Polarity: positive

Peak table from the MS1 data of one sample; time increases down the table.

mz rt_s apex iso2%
182.960 578 6.6e1 -
243.879 578 5.8e1 -
158.961 578 4.8e1 -
154.965 579 6.2e1 -
210.193 580 3.3e1 -
141.986 580 2.7e1 -
113.964 581 4.4e1 -
133.930 581 3.6e1 -
140.992 581 7.3e1 -
187.923 581 2.9e1 -
621.261 582 3.2e1 -
187.920 582 3.0e1 -
622.269 582 3.1e1 -
464.664 582 3.1e1 -
223.986 582 2.4e1 -
153.124 583 3.8e1 -
153.957 583 2.3e1 -
116.960 583 2.6e1 -
108.905 584 2.6e1 -
621.265 584 3.4e1 -
129.127 584 2.3e1 -
141.985 585 2.9e1 -
184.919 585 2.7e1 -
106.907 586 2.3e1 -
391.274 587 2.3e1 -
245.872 588 2.8e1 -
186.978 588 7.5e1 -
316.278 588 6.4e1 -
210.189 588 3.6e1 -
100.957 588 3.3e1 -
317.284 588 2.3e1 -
191.175 589 4.7e1 -
621.256 589 3.5e1 -
250.208 590 2.3e1 -
245.876 590 3.2e1 -
112.515 590 2.8e1 -
187.924 591 2.9e1 -
111.116 591 2.5e1 -
141.955 591 3.8e1 -
149.020 592 4.6e1 -
